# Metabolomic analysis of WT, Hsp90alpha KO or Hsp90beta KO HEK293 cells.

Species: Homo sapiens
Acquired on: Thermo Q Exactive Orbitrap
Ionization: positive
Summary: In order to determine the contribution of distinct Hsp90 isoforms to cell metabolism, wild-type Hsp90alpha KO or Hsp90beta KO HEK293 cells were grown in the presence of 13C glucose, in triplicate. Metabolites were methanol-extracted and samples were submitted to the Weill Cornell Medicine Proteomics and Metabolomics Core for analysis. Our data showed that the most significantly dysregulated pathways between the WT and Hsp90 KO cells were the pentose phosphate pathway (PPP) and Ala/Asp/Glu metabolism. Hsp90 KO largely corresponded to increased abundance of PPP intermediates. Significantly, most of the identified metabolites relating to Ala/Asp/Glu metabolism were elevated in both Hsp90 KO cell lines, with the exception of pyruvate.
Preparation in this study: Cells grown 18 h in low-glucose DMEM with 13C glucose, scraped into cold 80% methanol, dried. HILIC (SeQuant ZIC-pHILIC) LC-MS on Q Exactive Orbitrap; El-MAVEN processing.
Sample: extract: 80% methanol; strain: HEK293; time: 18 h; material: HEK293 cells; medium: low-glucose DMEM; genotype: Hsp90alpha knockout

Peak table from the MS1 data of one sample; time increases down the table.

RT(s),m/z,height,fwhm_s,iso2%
870,564.998,6.2e4,19,-
870,553.990,4.6e4,15,-
870,187.108,3.3e4,303,-
870,185.021,2.9e4,35,-
871,199.039,6.1e4,27,-
871,204.087,5.4e4,19,-
871,510.972,4.8e4,27,-
871,973.959,4.1e4,17,-
871,340.037,3.2e4,10,-
871,139.018,3.1e4,25,-
873,343.047,1.1e5,17,-
873,509.968,7.6e4,25,-
873,214.091,6.7e4,38,-
873,604.995,6.0e4,24,-
873,445.176,3.4e4,18,-
874,587.968,6.0e4,19,-
874,507.962,5.5e4,30,-
874,512.979,4.7e4,25,-
874,225.072,3.6e4,43,-
874,143.118,3.5e4,227,-
875,246.181,1.8e5,17,-
875,264.053,7.5e4,23,-
875,528.940,5.1e4,31,-
875,533.956,4.3e4,31,-
879,972.976,4.8e4,15,-
880,488.004,1.4e5,16,-
880,501.018,9.7e4,16,-
880,546.987,5.4e4,15,-
880,967.958,4.0e4,14,-
880,522.987,3.6e4,18,-
881,505.974,2.7e5,20,11
881,487.001,2.3e5,18,-
881,310.008,6.3e4,15,-
881,312.015,3.6e4,16,-
881,562.965,3.6e4,18,-
881,966.975,3.3e4,13,-
883,315.025,9.8e4,15,-
883,249.046,8.2e4,27,-
883,506.035,4.6e4,16,-
883,330.095,4.0e4,15,-
883,581.968,3.5e4,16,-
883,297.999,3.3e4,16,-
884,527.956,4.4e4,18,-
885,431.160,2.1e5,14,-
885,510.990,1.2e5,19,-
885,112.050,1.0e5,27,-
885,830.008,6.6e4,15,-
885,374.061,5.7e4,15,-
885,136.112,5.4e4,315,-
885,425.140,5.3e4,11,-
885,697.986,3.3e4,11,-
885,354.007,3.3e4,17,-
886,210.061,8.5e4,11,-
886,407.030,3.2e4,13,-
886,223.082,3.0e4,22,-
888,358.029,1.1e5,24,-
888,481.123,2.9e4,11,-
889,215.016,4.0e5,14,25
889,341.003,2.9e5,23,-
889,316.051,1.4e5,16,25
889,239.139,6.4e4,323,-
889,297.056,6.1e4,15,-
889,313.034,4.8e4,15,-
889,275.024,3.9e4,15,-
890,347.023,3.3e5,22,-
890,329.012,1.7e5,18,-
890,344.013,6.1e4,18,-
890,365.995,5.5e4,19,-
892,236.998,2.2e5,23,22
892,362.985,9.6e4,19,-
892,417.144,8.5e4,13,-
892,326.002,4.6e4,20,-
892,715.021,3.8e4,15,-
892,322.992,3.6e4,19,-
892,687.018,3.1e4,17,-
893,390.987,7.6e4,19,-
893,709.000,3.0e4,13,-
894,369.005,2.1e5,23,-
894,693.039,4.3e4,14,-
897,306.075,1.1e5,17,-
897,365.085,4.3e4,25,-
898,100.112,7.2e4,326,-
898,388.057,3.8e4,12,-
901,147.105,6.0e4,21,-
903,487.213,1.5e5,27,-
903,325.160,1.2e5,23,-
903,138.091,6.9e4,327,-
903,512.100,3.2e4,21,-
904,493.128,2.6e5,23,-
904,630.097,8.3e4,18,-
904,139.050,5.4e4,326,-
904,631.079,5.1e4,20,-
904,102.124,4.4e4,15,-
904,361.121,4.2e4,16,-
904,154.086,3.5e4,312,-
906,147.106,1.6e5,8,-
906,515.110,1.5e5,20,-
906,487.108,8.5e4,20,-
906,490.118,6.3e4,20,-
906,636.097,5.3e4,20,-
